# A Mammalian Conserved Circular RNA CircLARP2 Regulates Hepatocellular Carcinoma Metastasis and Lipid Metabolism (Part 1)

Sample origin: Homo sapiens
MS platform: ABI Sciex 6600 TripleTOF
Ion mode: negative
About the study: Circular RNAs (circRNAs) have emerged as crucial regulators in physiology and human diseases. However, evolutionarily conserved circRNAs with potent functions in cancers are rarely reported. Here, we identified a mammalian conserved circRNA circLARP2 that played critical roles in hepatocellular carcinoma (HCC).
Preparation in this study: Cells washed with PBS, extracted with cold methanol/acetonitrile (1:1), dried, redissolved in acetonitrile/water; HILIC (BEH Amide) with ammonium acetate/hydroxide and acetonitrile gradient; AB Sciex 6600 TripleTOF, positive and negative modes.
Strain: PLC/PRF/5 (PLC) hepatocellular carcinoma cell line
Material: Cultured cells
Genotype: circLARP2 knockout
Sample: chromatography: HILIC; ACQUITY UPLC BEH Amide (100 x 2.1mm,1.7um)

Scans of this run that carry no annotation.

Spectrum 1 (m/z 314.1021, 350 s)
74.0253:42 | 82.0373:4 | 87.0077:4 | 99.0022:4 | 99.0134:18 | 114.0554:4 | 118.0530:79 | 123.0560:4 | 129.1015:4 | 131.0840:31 | 164.0545:4 | 173.0990:100 | 182.0637:11 | 195.0844:7

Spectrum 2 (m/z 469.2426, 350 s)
118.0499:67 | 171.0383:33 | 187.1054:33 | 215.0658:100 | 241.1345:33 | 245.0384:67 | 259.0938:67 | 312.0749:33

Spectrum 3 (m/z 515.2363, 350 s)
59.0136:3 | 78.9588:3 | 100.0367:3 | 101.0285:7 | 114.0524:10 | 118.0484:10 | 118.0560:3 | 119.0352:7 | 119.0582:3 | 160.0550:3 | 179.0804:7 | 294.1476:10 | 469.2323:7 | 515.2305:100

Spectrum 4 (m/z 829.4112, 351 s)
259.0915:23 | 515.2337:23 | 621.3353:11 | 653.3978:11 | 671.3489:11 | 671.3817:11 | 683.4062:11 | 701.3118:11 | 701.4346:82 | 701.4532:23 | 799.3820:56 | 799.4178:100 | 799.4416:11 | 829.4110:95

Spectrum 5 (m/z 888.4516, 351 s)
701.3936:33 | 701.4197:67 | 799.3781:33 | 799.3939:67 | 829.3948:100 | 829.4474:67 | 830.4028:33 | 885.6102:33

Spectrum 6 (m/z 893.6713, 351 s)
118.0484:50 | 259.0983:100 | 799.4058:100 | 888.2381:50 | 888.4014:50 | 888.4475:50

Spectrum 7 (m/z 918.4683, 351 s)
74.0229:4 | 259.0938:9 | 661.3055:9 | 661.3345:9 | 661.3489:4 | 762.0589:4 | 799.4257:4 | 829.4150:4 | 888.4391:100 | 889.4279:18 | 889.4656:33 | 900.3777:4 | 900.4326:22 | 901.4490:9

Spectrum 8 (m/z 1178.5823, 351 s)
259.0892:25 | 259.1051:25 | 888.4475:50 | 888.4769:25 | 889.4362:25 | 889.4614:25 | 900.4495:50 | 918.3904:25 | 918.4415:100 | 918.5224:50 | 919.4680:50 | 978.4371:25 | 1148.5521:75 | 1160.5503:50

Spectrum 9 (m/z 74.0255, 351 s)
44.9981:15 | 74.0265:100

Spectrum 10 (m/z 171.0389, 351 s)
74.0241:100

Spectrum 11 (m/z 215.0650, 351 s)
74.0253:100 | 118.0499:28

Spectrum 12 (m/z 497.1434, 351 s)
74.0229:20 | 99.0553:7 | 118.0499:65 | 130.0901:68 | 171.0347:13 | 183.1099:7 | 196.0787:7 | 215.0637:26 | 227.0925:20 | 227.1094:26 | 259.0960:100 | 283.1688:7 | 327.1589:20 | 327.1767:20
